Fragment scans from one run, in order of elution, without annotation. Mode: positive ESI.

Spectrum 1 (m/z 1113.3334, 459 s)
mass/charge = 1072.3143 790.6339 848.6339 651.5333 792.5602 835.6746 355.0714 813.6818 445.1214 812.6218 870.6168 848.6996 371.1083 871.7401 1072.6339 299.0565 906.6576 429.0919 789.6237 870.6891 871.6010 838.6287
Relative intensity = 100 92 52 52 39 32 26 26 18 18 18 16 13 11 11 10 10 10 9 9 8 8

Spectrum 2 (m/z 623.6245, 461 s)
mass/charge = 562.5555 580.5439 264.2680 623.6254 302.1459 301.1421 565.5656 544.5477 282.2792 532.5358 250.2541 292.2988 59.0632 580.3022 310.3120 252.2677 278.2821
Relative intensity = 100 63 37 28 18 18 18 9 7 7 7 7 5 4 3 3 3

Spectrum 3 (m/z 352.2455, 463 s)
mass/charge = 149.0231 74.0977 337.2104 352.2506 337.2297
Relative intensity = 100 30 9 4 3

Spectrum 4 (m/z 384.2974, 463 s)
mass/charge = 149.0230 352.3573 337.2074 367.2663 352.2466 384.2984 337.2364 59.0514 279.0918 302.1496 175.1292 219.0540 352.2229 367.2849 233.1717 88.1125 352.2975 279.1684 352.1980 352.2755 309.2409 197.1369
Relative intensity = 100 68 25 23 19 13 13 12 9 9 8 7 7 6 4 4 3 3 3 3 3 2

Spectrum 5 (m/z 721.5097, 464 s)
mass/charge = 721.5062 579.5334 636.5571 601.5215 59.0624 363.2878 313.2721 301.1408 619.5267 580.5301 677.5895 413.2664 289.2499 677.4945 579.3026 677.4513 719.1927 271.2408 677.6589 677.3567 473.2671
Relative intensity = 100 15 14 13 9 8 8 7 6 6 6 5 2 2 1 1 1 1 1 1 1

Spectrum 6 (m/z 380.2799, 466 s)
mass/charge = 102.1278 301.1389 366.2657 380.2804 279.0913 149.0210 313.1549 366.3675 60.0827 279.1576
Relative intensity = 100 69 25 7 6 6 5 3 3 2

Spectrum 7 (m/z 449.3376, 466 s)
mass/charge = 149.0227 59.0623 391.2846 449.3378 167.0341 279.1584
Relative intensity = 100 46 23 15 8 5

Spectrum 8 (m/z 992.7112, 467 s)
mass/charge = 992.7145 806.6313 756.5781 184.0722 415.3206 748.5948 665.5841 607.5673 392.2937 387.2949 806.5446
Relative intensity = 100 77 13 12 11 6 6 6 5 2 2

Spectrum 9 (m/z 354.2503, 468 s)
mass/charge = 354.2556 175.1331 59.0506 182.1616 337.2253 337.2419 87.0455 117.0871 182.1308 303.8197 57.0378 103.0751 75.0998 182.1534 102.0921 337.2093 309.2189 203.1270 101.0588 147.0775 101.0659
Relative intensity = 100 68 66 61 41 41 25 22 20 17 16 15 11 10 10 9 9 7 5 3 3

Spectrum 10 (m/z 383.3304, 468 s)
mass/charge = 383.3328 301.1398 337.2238 354.2452 182.1681 175.1345 135.1198 309.2388 354.2070 365.3315 203.1190 354.2768 81.0714 157.0970 182.1361 145.0992 354.3869 337.2964 157.1101 59.0676 149.1310 354.3545
Relative intensity = 100 29 11 8 5 4 4 3 3 3 3 2 2 2 2 2 2 2 2 1 1 1

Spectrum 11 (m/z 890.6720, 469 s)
mass/charge = 633.5823 774.6047 796.5876 890.6690 591.4984 655.5631 413.2658 648.5090 184.0723 385.2729 655.5886 164.0084 642.5416
Relative intensity = 100 67 37 28 15 8 7 5 4 4 3 2 2

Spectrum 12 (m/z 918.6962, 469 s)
mass/charge = 633.5774 918.6862 774.6034 890.6678 796.5884 184.0721 655.5659 591.4943 648.5027 385.2722 413.2686 301.1460 796.6462 691.4318
Relative intensity = 100 72 57 47 34 18 10 8 6 4 3 3 3 3

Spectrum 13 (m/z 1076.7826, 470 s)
mass/charge = 1018.7275 1040.7141 1076.7814 981.6418 857.6478 184.0730
Relative intensity = 100 52 39 17 15 4

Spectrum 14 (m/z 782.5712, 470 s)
mass/charge = 579.5362 694.5410 641.5918 391.3211 627.5349
Relative intensity = 100 27 7 4 3

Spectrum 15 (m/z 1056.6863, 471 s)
mass/charge = 1056.6860 833.7123 997.6155 832.6661 1015.7041 184.0722 873.6190 782.5927
Relative intensity = 100 41 13 2 2 2 1 1

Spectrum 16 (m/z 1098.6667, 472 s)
mass/charge = 1056.6885 1098.6742 997.6077 833.7144 1040.7139
Relative intensity = 100 27 16 13 7

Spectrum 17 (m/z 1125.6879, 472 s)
mass/charge = 1056.6863 1098.6744 1125.6941 1040.7094 997.6127 833.7135 981.6398 599.5055 857.6419 1081.7229
Relative intensity = 100 76 69 48 15 10 7 3 2 2

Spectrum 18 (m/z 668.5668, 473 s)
mass/charge = 385.2741 266.2829 577.5763 651.5259 651.5493 74.0969 293.2327 311.2959 633.5478 384.0540 559.5443 59.0647 650.5818 651.5811
Relative intensity = 100 8 7 7 6 4 3 3 3 3 3 3 2 2

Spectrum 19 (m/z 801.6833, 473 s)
mass/charge = 801.6888 341.3062 686.5726 184.0725 669.5443 385.2744 651.5369 219.1736 311.2379 293.2258 660.6022 227.1774 285.2807
Relative intensity = 100 88 69 33 18 17 13 9 7 5 3 2 2

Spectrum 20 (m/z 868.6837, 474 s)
mass/charge = 855.6953 868.6771 796.6263 801.6840 672.6272 799.5521 184.0733
Relative intensity = 100 33 15 13 9 8 5

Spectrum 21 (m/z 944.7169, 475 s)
mass/charge = 944.7146 855.6942 868.6783 184.0718 796.6252 801.6866 672.6326 868.5807 799.5436 683.5901 810.6279 686.5673 868.7945 810.5896
Relative intensity = 100 45 44 19 7 6 4 3 3 2 1 1 1 1

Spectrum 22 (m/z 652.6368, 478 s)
mass/charge = 577.5197 652.6378 602.5867 313.2743 576.5748 339.2900 612.5560 59.0625 264.2697 262.2542 620.5986 620.5536 594.5847 603.5386 584.5737 595.5551 282.2793 620.5200 290.2843 287.2407 361.2744
Relative intensity = 100 56 30 23 23 22 22 20 11 8 7 5 5 4 4 4 3 3 3 3 2

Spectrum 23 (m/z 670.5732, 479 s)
mass/charge = 341.3061 662.5709 645.5425 361.2746 627.5350 287.2383 269.2265 203.1783 171.1166
Relative intensity = 100 37 22 19 16 12 11 9 2

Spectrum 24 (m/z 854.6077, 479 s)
mass/charge = 691.5253 854.6053 413.2676 798.5442 707.5042 670.5413 664.4576 301.1396 707.7086 662.5698 691.4279 755.4979 341.3062
Relative intensity = 100 33 22 14 11 10 7 6 5 5 4 3 3

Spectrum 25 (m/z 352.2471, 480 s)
mass/charge = 74.0974 309.2358 115.0759 59.0630 57.0338 87.0438 59.0511 101.0590 309.1418 309.2708 309.1893 142.0703 173.1140
Relative intensity = 100 10 7 4 3 3 3 3 3 3 3 2 2

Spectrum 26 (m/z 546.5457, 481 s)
mass/charge = 478.3918 449.3380 492.4072 352.3624 151.0956 352.2428 546.5440 363.1795 380.2299 492.5102 475.3019 149.0231 492.3478 380.2881 478.4836 251.0470 279.1662 478.3370 449.3917
Relative intensity = 100 47 25 16 12 10 7 5 4 4 4 4 4 4 3 3 2 2 2

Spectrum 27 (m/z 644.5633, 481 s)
mass/charge = 603.5380 644.5671 339.2902 638.5760 341.3050 337.2734 313.2729 365.3058 361.2724 478.3859 621.5511 621.3146 449.3409 627.5298
Relative intensity = 100 83 45 43 11 10 10 9 8 6 6 3 3 2

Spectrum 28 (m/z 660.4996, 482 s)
mass/charge = 644.5587 603.5306 638.5760 339.2898 361.2739 341.3040 365.3048 337.2735 313.2743 660.4987
Relative intensity = 100 50 18 14 7 4 4 3 3 2

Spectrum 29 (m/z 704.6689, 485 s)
mass/charge = 579.5359 704.6658 668.5714 694.5419 59.0624 678.6523 628.6059 407.2554 694.6682
Relative intensity = 100 46 31 26 9 9 3 2 2

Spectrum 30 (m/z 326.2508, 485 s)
mass/charge = 309.2209 59.0520 88.1133 117.0939 57.0697 242.1217 57.0413 175.1316 127.0982 84.0791 89.1149
Relative intensity = 100 83 27 20 13 11 11 9 8 4 2

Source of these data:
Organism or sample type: Mus musculus
Run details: material: retinal tissue; method: QTOF positive mode; genotype: ABCA1/ABCG1 double knockout, macrophage specific (LysM Cre); time: 1 year old; sex: female
Study: Metabolomics Workbench ST000681 - GNPS - Retinal tissue knockout to study efflux of cholesterol (AGCA1/G1 double KO - TY and LysM cre)
